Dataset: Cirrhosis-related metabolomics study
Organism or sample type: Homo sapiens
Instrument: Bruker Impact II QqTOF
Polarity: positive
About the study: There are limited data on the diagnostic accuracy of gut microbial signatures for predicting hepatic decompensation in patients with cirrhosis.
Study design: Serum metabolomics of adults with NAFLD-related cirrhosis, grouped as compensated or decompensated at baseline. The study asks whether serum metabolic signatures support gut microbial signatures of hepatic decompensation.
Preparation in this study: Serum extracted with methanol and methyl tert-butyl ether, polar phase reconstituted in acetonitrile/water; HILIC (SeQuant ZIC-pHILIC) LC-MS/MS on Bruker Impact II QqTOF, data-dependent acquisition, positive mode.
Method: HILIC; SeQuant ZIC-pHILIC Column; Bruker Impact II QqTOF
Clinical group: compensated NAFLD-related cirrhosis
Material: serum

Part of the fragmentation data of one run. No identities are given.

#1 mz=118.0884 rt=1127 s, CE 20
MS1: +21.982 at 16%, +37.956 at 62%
strong (>30%): 118.0868

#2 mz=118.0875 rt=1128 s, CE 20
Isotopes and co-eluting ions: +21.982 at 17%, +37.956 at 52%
strong (>30%): 118.0867

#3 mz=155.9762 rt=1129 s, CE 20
strong (>30%): 156.0417

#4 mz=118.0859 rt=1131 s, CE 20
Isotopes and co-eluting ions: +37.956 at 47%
strong (>30%): 118.0873

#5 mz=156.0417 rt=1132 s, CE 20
strong (>30%): 98.9753

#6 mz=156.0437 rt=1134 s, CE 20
strong (>30%): 98.9751

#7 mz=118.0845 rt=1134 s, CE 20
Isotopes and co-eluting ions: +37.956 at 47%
strong (>30%): 118.0878

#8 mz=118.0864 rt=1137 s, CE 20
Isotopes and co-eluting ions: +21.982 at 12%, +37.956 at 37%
strong (>30%): 118.0873

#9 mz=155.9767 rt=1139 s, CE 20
strong (>30%): 98.9761

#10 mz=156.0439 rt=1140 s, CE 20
strong (>30%): 98.9755

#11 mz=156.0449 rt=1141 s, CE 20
strong (>30%): 98.9756

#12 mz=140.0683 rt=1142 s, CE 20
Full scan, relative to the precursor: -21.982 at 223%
strong (>30%): 83.0219

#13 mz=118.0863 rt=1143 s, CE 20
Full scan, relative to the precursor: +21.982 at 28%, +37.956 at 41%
strong (>30%): 118.0857

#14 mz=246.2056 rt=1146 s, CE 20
strong (>30%): 246.2027

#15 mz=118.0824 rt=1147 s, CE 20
strong (>30%): 118.0869

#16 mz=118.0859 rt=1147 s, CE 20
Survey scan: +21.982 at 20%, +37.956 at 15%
strong (>30%): 118.0873

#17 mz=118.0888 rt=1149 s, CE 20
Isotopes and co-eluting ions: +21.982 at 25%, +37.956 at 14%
strong (>30%): 118.0870

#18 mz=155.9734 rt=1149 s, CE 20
strong (>30%): 98.9758

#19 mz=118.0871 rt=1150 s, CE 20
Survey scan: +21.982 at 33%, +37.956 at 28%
strong (>30%): 118.0874

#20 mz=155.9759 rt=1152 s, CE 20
strong (>30%): 98.9748

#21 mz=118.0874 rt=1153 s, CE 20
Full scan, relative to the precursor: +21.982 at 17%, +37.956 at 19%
strong (>30%): 118.0863

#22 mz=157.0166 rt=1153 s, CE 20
strong (>30%): 98.9758

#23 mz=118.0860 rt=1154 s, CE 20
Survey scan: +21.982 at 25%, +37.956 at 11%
strong (>30%): 118.0878

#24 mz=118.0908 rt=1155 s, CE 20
strong (>30%): 118.0863

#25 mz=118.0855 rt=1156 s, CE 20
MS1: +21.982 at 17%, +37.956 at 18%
strong (>30%): 118.0871

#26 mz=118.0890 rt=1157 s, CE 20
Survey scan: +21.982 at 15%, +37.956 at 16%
strong (>30%): 118.0866

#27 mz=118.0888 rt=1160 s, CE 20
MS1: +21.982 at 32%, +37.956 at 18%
strong (>30%): 118.0871

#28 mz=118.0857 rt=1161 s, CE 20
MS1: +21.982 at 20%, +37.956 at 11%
strong (>30%): 118.0864

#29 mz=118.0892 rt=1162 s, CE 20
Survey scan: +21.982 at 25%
strong (>30%): 118.0873

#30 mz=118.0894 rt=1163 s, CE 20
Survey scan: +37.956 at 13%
strong (>30%): 118.0863

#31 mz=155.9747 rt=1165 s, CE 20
strong (>30%): 98.9757

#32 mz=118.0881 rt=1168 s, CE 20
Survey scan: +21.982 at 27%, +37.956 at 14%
strong (>30%): 118.0861

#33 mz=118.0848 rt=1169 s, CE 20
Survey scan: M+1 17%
strong (>30%): 118.0858

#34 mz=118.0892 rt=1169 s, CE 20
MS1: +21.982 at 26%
strong (>30%): 118.0875

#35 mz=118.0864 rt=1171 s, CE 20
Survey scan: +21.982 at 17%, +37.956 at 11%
strong (>30%): 118.0867

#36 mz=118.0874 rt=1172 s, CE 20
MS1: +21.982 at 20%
strong (>30%): 118.0870

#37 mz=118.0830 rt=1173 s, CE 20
strong (>30%): 118.0861

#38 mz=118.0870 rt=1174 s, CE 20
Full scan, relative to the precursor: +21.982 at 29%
strong (>30%): 118.0877

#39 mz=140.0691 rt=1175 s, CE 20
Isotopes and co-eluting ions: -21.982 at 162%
strong (>30%): 83.0220

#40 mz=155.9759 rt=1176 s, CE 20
strong (>30%): 98.9746

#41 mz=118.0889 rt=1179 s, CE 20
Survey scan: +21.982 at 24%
strong (>30%): 118.0874

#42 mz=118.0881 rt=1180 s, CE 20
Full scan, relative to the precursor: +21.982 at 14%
strong (>30%): 118.0864

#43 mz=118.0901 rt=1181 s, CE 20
strong (>30%): 118.0861

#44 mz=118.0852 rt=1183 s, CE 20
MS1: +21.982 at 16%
strong (>30%): 118.0869

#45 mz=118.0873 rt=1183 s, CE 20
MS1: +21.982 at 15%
strong (>30%): 118.0876

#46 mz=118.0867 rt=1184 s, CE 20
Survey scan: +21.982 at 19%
strong (>30%): 118.0869

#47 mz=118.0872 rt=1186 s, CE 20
strong (>30%): 72.0806 118.0870

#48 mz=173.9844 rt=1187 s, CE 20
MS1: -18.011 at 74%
strong (>30%): 118.0861

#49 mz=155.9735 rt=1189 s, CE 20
strong (>30%): 98.9753

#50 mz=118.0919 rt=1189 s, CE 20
strong (>30%): 118.0876

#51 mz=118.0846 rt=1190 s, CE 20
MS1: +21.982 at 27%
strong (>30%): 118.0862

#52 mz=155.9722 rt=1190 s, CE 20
strong (>30%): 98.9751

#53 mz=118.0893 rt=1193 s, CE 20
strong (>30%): 118.0874

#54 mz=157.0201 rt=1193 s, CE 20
strong (>30%): 98.9752

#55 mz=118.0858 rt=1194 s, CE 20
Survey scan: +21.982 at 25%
strong (>30%): 118.0869

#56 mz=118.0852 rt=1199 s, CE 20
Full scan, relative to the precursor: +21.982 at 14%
strong (>30%): 118.0869

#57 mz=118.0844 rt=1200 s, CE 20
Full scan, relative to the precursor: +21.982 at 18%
strong (>30%): 118.0868

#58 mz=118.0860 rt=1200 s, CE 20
strong (>30%): 118.0870

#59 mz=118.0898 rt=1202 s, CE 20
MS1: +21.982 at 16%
strong (>30%): 118.0873

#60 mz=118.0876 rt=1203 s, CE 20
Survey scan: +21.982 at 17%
strong (>30%): 118.0871

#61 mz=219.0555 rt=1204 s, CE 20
strong (>30%): 98.9755 116.9867

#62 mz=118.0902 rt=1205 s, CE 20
strong (>30%): 118.0873

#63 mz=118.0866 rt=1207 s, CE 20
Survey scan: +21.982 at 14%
strong (>30%): 118.0868

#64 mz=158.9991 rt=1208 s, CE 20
strong (>30%): 98.9757

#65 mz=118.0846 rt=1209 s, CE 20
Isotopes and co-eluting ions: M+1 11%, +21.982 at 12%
strong (>30%): 118.0864

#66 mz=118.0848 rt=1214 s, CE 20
strong (>30%): 118.0873

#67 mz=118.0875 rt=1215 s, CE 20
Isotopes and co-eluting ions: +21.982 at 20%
strong (>30%): 118.0871

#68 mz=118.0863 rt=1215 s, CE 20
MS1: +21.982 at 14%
strong (>30%): 118.0868

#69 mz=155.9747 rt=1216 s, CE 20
strong (>30%): 98.9749

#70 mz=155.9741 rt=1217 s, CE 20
strong (>30%): 98.9756

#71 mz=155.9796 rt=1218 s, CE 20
strong (>30%): 98.9761

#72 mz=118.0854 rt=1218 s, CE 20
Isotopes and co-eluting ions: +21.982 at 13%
strong (>30%): 118.0870

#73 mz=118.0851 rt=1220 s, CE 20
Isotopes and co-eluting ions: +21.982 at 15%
strong (>30%): 118.0869

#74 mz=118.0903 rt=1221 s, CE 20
strong (>30%): 118.0864

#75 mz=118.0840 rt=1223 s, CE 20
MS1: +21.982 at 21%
strong (>30%): 118.0874

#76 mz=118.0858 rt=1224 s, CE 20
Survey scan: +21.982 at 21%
strong (>30%): 118.0872

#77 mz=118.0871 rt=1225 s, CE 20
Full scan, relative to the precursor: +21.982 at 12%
strong (>30%): 118.0869

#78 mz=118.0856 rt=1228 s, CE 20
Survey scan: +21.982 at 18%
strong (>30%): 118.0873

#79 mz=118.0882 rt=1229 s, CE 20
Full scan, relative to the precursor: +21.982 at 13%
strong (>30%): 118.0879

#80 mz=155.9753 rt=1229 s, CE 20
strong (>30%): 98.9762

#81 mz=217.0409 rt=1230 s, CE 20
strong (>30%): 98.9753

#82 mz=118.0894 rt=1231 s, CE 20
strong (>30%): 118.0867

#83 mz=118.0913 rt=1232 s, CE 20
strong (>30%): 118.0873

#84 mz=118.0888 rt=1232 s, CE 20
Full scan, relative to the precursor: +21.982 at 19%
strong (>30%): 118.0875

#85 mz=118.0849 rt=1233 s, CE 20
strong (>30%): 118.0867

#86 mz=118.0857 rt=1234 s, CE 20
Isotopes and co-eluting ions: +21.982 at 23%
strong (>30%): 118.0864

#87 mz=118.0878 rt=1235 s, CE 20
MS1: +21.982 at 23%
strong (>30%): 118.0877

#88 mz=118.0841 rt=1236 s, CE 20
strong (>30%): 118.0868

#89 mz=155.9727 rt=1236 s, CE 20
strong (>30%): 98.9757

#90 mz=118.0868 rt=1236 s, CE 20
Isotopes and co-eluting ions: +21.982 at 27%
strong (>30%): 118.0873

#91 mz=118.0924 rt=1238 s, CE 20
strong (>30%): 118.0870
